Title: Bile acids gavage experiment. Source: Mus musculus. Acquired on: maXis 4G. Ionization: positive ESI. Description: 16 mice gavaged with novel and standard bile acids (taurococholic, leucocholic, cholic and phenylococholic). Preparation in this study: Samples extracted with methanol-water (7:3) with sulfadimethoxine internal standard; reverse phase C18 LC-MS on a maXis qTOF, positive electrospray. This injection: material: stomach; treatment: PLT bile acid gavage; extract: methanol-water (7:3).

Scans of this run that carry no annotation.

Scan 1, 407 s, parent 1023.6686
```
(544.3350 100)
(104.1117 61)
(502.3249 56)
(545.3359 35)
(503.3308 32)
(504.3388 20)
(1023.6687 15)
(480.3387 14)
(522.3558 12)
(443.2541 12)
```

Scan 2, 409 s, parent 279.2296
```
(190.9643 100)
(154.9444 35)
(104.1105 32)
(216.9799 31)
(136.9327 31)
(184.0755 30)
(172.9540 27)
(118.9242 23)
(125.0021 11)
(86.1014 9)
```

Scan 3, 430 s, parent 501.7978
```
(461.2618 100)
(443.2523 18)
(341.3031 14)
(462.2674 13)
(195.0045 11)
(104.1104 8)
(120.9683 5)
```

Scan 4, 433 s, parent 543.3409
```
(487.2773 100)
(104.1110 53)
(488.2816 9)
(506.3586 7)
(341.3028 7)
(543.3439 6)
(146.9845 4)
```

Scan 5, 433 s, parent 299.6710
```
(184.0755 100)
(104.1123 36)
(228.9773 27)
(149.0153 20)
(216.9797 20)
(190.9682 18)
(162.9510 15)
(198.9668 14)
(185.0817 13)
(210.9697 13)
```

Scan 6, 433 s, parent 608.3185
```
(104.1107 100)
(506.2924 49)
(608.3166 28)
(216.9785 24)
(562.3149 16)
(465.2256 15)
(273.0057 11)
(478.2357 9)
(254.9936 8)
(477.2429 8)
```

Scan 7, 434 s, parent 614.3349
```
(487.2789 100)
(546.3494 42)
(104.1119 31)
(488.2787 20)
(184.0705 12)
(547.3640 11)
(341.3073 10)
(477.2326 8)
(86.1053 6)
(465.2523 6)
```

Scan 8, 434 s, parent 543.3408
```
(487.2768 100)
(104.1112 50)
(488.2800 11)
(341.3038 7)
(506.3602 5)
```

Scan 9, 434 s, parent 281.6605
```
(184.0736 100)
(104.1113 41)
(216.9787 26)
(190.9641 23)
(149.0140 20)
(136.9340 18)
(198.9659 15)
(167.0254 15)
(112.9938 14)
(228.9777 11)
```

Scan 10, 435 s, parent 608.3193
```
(104.1108 100)
(506.2915 31)
(562.3079 20)
(216.9763 14)
(525.3028 10)
(503.2481 9)
(465.2217 9)
(447.2147 9)
(273.0078 8)
(184.0743 8)
```

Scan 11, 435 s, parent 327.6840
```
(184.0747 100)
(104.1100 28)
(149.0137 17)
(131.0036 14)
(240.0967 14)
(185.0757 13)
(109.1009 12)
(167.0038 12)
(257.1438 11)
(228.9813 11)
```

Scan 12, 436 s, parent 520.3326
```
(184.0746 100)
(104.1114 27)
(195.0029 12)
(125.0027 6)
(86.1010 5)
(341.3014 4)
```

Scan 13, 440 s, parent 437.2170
```
(335.1871 100)
(317.1758 79)
(336.1905 19)
(318.1786 8)
(266.2843 7)
```

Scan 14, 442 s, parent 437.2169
```
(335.1868 100)
(317.1798 95)
(336.1832 27)
(318.1794 22)
(266.2885 9)
(228.9821 7)
(245.1038 7)
(165.0032 6)
(337.1968 6)
(132.9803 5)
```

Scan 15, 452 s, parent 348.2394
```
(311.1867 100)
(329.1987 79)
(223.0478 78)
(167.0261 36)
(149.0128 35)
(219.2097 26)
(293.1800 24)
(312.1926 20)
(131.0041 19)
(135.1197 16)
```

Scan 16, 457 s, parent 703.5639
```
(184.0743 100)
(375.2541 57)
(185.0730 21)
(376.2496 17)
(377.2628 9)
(171.1008 7)
(351.2506 7)
(204.0907 7)
(172.0930 6)
(388.1876 6)
```

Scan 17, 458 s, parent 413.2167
```
(311.1869 100)
(329.1971 76)
(293.1794 21)
(312.1926 17)
(294.1768 9)
(163.0163 7)
(167.0214 6)
(330.2025 6)
(190.9646 6)
(352.2101 6)
```

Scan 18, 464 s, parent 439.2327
```
(337.2045 100)
(355.2144 23)
(338.2080 14)
(319.1870 12)
```

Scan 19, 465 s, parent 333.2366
```
(91.0592 100)
(240.2708 30)
(119.0873 9)
(241.2678 9)
(92.0633 5)
(125.1334 5)
(326.9138 5)
```

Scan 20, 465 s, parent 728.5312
```
(377.2646 100)
(374.2570 47)
(374.7585 22)
(378.2679 13)
(375.2599 6)
```

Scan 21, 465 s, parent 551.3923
```
(374.2567 100)
(374.7593 46)
(243.1436 38)
(337.2041 29)
(375.2604 22)
(197.1217 18)
(393.2282 15)
(263.2351 13)
(206.1243 11)
(149.0134 9)
```

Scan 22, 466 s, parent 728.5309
```
(377.2646 100)
(374.2570 44)
(374.7585 20)
(378.2680 14)
(375.2596 6)
```

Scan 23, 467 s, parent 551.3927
```
(374.2569 100)
(374.7599 46)
(243.1434 27)
(337.2049 25)
(197.1200 17)
(375.2593 13)
(263.2365 12)
(393.2280 10)
(167.0239 9)
(206.1260 9)
```

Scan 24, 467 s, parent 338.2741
```
(95.0898 100)
(91.0581 66)
(81.0759 59)
(93.0747 54)
(105.0749 51)
(109.1066 49)
(119.0894 39)
(79.0592 34)
(133.1045 22)
(107.0884 15)
```

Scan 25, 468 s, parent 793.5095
```
(337.2018 100)
(393.2298 74)
(439.2339 44)
(394.2323 20)
(355.2182 17)
(319.1936 17)
(338.2102 16)
(184.0735 14)
(440.2422 9)
```

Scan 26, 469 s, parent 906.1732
```
(374.2590 100)
(374.7567 69)
(551.8980 55)
(551.4010 30)
(551.2484 28)
(552.2540 19)
(375.2601 15)
(461.2177 14)
(505.2349 11)
(552.3971 9)
```

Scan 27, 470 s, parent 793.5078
```
(337.2033 100)
(393.2258 83)
(439.2376 36)
(394.2332 18)
(440.2345 17)
(338.2090 17)
(355.2100 16)
(184.0730 14)
(319.1935 12)
(377.2569 4)
```

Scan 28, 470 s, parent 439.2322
```
(337.2039 100)
(319.1894 18)
(338.2044 17)
(355.2175 17)
(320.1992 9)
```

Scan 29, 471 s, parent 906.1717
```
(374.2564 100)
(551.3948 50)
(374.7591 45)
(551.8964 37)
(552.4003 16)
(375.2607 10)
(505.2421 6)
(552.8994 5)
(551.2441 5)
```

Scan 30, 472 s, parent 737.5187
```
(378.2682 100)
(379.2723 64)
(377.2648 57)
(380.2751 41)
(184.0742 35)
(263.2380 31)
(411.2018 23)
(409.2017 22)
(337.2733 15)
(383.2472 14)
```

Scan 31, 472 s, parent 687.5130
```
(333.2385 100)
(377.2653 92)
(378.2727 11)
(334.2411 11)
(331.2233 8)
(240.9218 7)
(335.2569 7)
(332.2222 5)
(335.2239 5)
(135.0039 5)
```

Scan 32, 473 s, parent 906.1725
```
(374.2578 100)
(551.3920 47)
(551.8982 26)
(375.2602 26)
(374.7599 22)
(505.2433 21)
(552.8910 15)
(551.2512 13)
(377.2611 13)
(376.2541 9)
```

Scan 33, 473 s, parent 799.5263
```
(377.2662 100)
(184.0751 32)
(378.2698 30)
(444.2290 8)
(295.1133 5)
(197.0798 5)
(411.2051 5)
(185.0828 5)
(339.2060 5)
(146.9875 5)
```

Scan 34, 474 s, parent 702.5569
```
(348.2850 100)
(184.0746 50)
(377.2665 32)
(347.1896 18)
(349.2860 17)
(378.2698 9)
(349.2332 8)
(348.1959 7)
(104.1099 4)
```

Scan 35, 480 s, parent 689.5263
```
(335.2545 100)
(377.2627 38)
(336.2591 28)
(333.2349 18)
(332.2245 16)
(331.2170 13)
(334.2385 10)
(335.1811 9)
(378.2639 8)
(155.1114 6)
```

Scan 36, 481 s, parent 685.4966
```
(331.2236 100)
(335.2575 29)
(377.2611 21)
(332.2247 20)
(333.2438 13)
(307.1074 5)
(177.0881 5)
(273.1021 5)
(335.1172 5)
(608.0731 5)
```

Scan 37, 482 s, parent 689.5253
```
(335.2528 100)
(377.2639 43)
(378.2635 24)
(333.2727 14)
(331.2216 12)
(334.2769 10)
(333.2386 9)
(336.2605 9)
(336.2003 8)
(337.2599 7)
```

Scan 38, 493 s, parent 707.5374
```
(377.2625 100)
(353.2618 33)
(184.0725 29)
(378.2713 28)
(379.2811 10)
(354.2697 6)
(185.0788 5)
(373.2078 4)
```

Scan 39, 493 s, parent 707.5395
```
(377.2632 100)
(353.2634 73)
(379.2784 63)
(184.0755 43)
(378.2680 22)
(380.2839 19)
(185.0781 8)
(377.2068 7)
(373.2063 6)
(354.2774 6)
```

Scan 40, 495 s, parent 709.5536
```
(379.2810 100)
(353.2641 94)
(380.2812 31)
(354.2670 16)
(184.0759 7)
(377.2612 6)
(355.2744 5)
```

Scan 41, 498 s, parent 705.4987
```
(349.2092 100)
(184.0745 42)
(350.2138 16)
(379.2817 14)
(353.2676 6)
(351.2202 4)
```

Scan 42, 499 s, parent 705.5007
```
(184.0730 100)
(349.2083 74)
(379.2824 28)
(353.2648 23)
(350.2076 22)
(349.1668 9)
(185.0723 8)
(339.2868 8)
(376.2711 6)
(351.2301 5)
```

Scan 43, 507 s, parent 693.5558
```
(337.2695 100)
(379.2790 39)
(338.2717 23)
(377.2565 16)
(184.0738 9)
(380.2845 7)
(337.1573 5)
(378.2641 5)
(690.4217 4)
```

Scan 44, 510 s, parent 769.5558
```
(184.0740 100)
(627.5276 11)
(758.5721 9)
(164.0153 9)
(101.0627 7)
(133.0866 6)
(626.5266 6)
(766.5800 6)
(635.4757 6)
(270.9736 5)
```

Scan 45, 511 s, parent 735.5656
```
(184.0742 100)
(379.2773 31)
(377.2625 11)
(380.2824 9)
(185.0789 6)
(419.2808 6)
```

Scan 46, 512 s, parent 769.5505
```
(184.0755 100)
(191.1324 13)
(177.1131 13)
(411.2110 11)
(627.5333 10)
(133.0865 9)
(147.1027 9)
(625.5255 8)
(628.5356 8)
(769.5573 8)
```

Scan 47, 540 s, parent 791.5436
```
(184.0739 100)
(177.1076 17)
(780.5424 12)
(651.5341 11)
(605.5549 10)
(789.6146 9)
(788.6169 9)
(133.0878 8)
(606.5560 8)
(758.5639 6)
```

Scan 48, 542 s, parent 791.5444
```
(184.0753 100)
(780.5480 15)
(791.5387 14)
(605.5428 13)
(606.5526 13)
(788.6124 9)
(185.0781 9)
(367.1726 9)
(603.5285 9)
(788.6782 8)
```

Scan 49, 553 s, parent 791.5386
```
(184.0736 100)
(164.0097 20)
(185.0792 12)
(146.9832 10)
(649.5133 9)
(147.1065 8)
(605.5379 8)
(185.0584 7)
(191.1252 5)
(791.5391 5)
```

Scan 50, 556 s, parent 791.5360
```
(184.0749 100)
(146.9844 19)
(164.0066 10)
(605.5622 9)
(791.5392 7)
(649.5112 6)
(606.5569 5)
(185.0735 5)
(735.4952 4)
(650.5266 4)
```

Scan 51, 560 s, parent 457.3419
```
(298.2542 100)
(116.0564 31)
(240.2700 20)
(172.0819 15)
(140.1036 13)
(123.0463 13)
(299.2573 12)
(354.3415 11)
(264.2636 11)
(457.3397 11)
```

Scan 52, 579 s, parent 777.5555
```
(184.0744 100)
(146.9849 34)
(597.4857 20)
(721.4741 16)
(598.4985 7)
(575.5026 7)
(722.4732 7)
(777.5624 6)
(185.0809 5)
(164.0092 5)
```

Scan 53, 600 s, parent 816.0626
```
(184.0742 100)
(812.6089 15)
(813.6223 12)
(397.2137 9)
(185.0807 9)
(177.1177 8)
(814.5443 8)
(812.5150 7)
(756.5350 6)
(813.5445 6)
```

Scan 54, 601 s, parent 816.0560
```
(184.0716 100)
(813.5980 18)
(185.0773 15)
(812.6024 12)
(813.5098 12)
(270.9734 8)
(209.0763 8)
(351.1803 7)
(295.1440 6)
(180.0971 6)
```

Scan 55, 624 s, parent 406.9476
```
(135.0065 100)
(237.1107 20)
(291.1531 10)
(179.0673 10)
(184.0711 8)
(223.0930 8)
(123.0466 8)
(137.0083 7)
(270.9672 7)
(89.0648 6)
```

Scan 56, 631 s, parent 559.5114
```
(559.5112 100)
(226.9489 11)
(240.9083 10)
(216.9218 9)
(557.4215 9)
(218.9194 7)
(197.0785 7)
(367.1646 7)
(278.1827 6)
(158.9638 6)
```

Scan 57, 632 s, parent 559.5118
```
(559.5114 100)
(135.0076 15)
(158.9632 14)
(226.9506 8)
(90.9832 8)
(176.0672 7)
(265.0957 7)
(159.9704 6)
(173.0323 5)
(376.8984 5)
```

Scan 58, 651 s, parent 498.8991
```
(226.9512 100)
(158.9650 46)
(90.9821 23)
(181.0826 20)
(221.1171 10)
(123.0439 9)
(365.0964 8)
(295.1552 8)
(150.0716 7)
(366.1643 6)
```

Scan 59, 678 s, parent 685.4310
```
(685.4341 100)
(317.2083 71)
(318.2072 14)
(270.9749 9)
(381.1919 8)
(425.1634 7)
(189.0500 7)
(195.1002 6)
(209.0836 6)
(107.0012 6)
```

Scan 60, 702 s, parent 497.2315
```
(226.9512 100)
(158.9661 94)
(90.9818 43)
(237.1098 15)
(123.0462 15)
(181.0862 12)
(295.1508 10)
(309.1339 9)
(495.2500 8)
(135.0067 8)
```

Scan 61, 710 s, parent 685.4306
```
(685.4337 100)
(317.2075 39)
(318.2148 13)
(323.1436 9)
(343.2159 7)
(195.1035 7)
(337.1574 6)
(123.0417 6)
(135.0002 6)
(317.1771 6)
```

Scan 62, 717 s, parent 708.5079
```
(607.4446 100)
(663.5093 79)
(551.3757 77)
(664.5126 52)
(495.3030 43)
(608.4383 34)
(552.3752 21)
(496.3171 20)
(439.2400 11)
(665.5170 11)
```

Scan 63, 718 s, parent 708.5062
```
(551.3854 100)
(607.4514 82)
(495.3144 55)
(663.5237 54)
(608.4583 39)
(552.3878 35)
(664.5253 31)
(439.2440 18)
(496.3208 17)
(609.4533 14)
```

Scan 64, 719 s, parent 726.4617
```
(685.5084 100)
(686.5125 44)
(687.5157 11)
```

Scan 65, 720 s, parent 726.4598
```
(685.5295 100)
(686.5340 43)
(687.5392 10)
```

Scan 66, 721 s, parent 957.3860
```
(295.1930 100)
(226.9867 54)
(293.1771 31)
(293.2114 19)
(294.9854 15)
(294.1766 12)
(158.9877 12)
(685.5340 12)
(237.1421 10)
(297.1749 10)
```

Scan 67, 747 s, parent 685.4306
```
(317.2764 100)
(383.2950 80)
(683.5472 74)
(311.2149 67)
(123.0723 55)
(351.2985 50)
(281.1657 49)
(309.2317 47)
(241.1890 45)
(193.1236 44)
```

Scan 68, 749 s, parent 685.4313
```
(615.6097 100)
(237.1511 94)
(341.2367 90)
(295.2066 72)
(197.1256 71)
(683.7252 63)
(105.0221 60)
(251.1857 60)
(337.2801 58)
(152.1392 57)
```

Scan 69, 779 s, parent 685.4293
```
(683.6697 100)
(319.2325 93)
(211.1089 86)
(226.9597 83)
(318.2305 74)
(264.1463 72)
(268.1386 69)
(251.1425 65)
(176.0447 63)
(237.1251 60)
```

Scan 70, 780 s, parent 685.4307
```
(195.1075 100)
(317.2123 51)
(319.2321 51)
(198.9644 46)
(279.1643 44)
(395.1987 44)
(193.1037 43)
(318.2252 43)
(495.2094 39)
(411.1353 39)
```

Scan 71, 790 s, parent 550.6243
```
(550.6218 100)
(249.1592 9)
(109.1030 7)
(548.3487 7)
(547.4518 6)
(156.9883 6)
(122.0689 6)
(425.2479 6)
(385.1073 5)
(121.0680 5)
```

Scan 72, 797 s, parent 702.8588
```
(226.9505 100)
(362.9240 16)
(158.9676 13)
(294.9384 8)
(430.9079 4)
```

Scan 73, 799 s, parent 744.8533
```
(200.9529 100)
(336.9237 54)
(226.9526 35)
(184.0728 19)
(404.9164 13)
(472.9047 13)
(158.9649 10)
(404.8894 7)
(362.9293 6)
(90.9819 5)
```
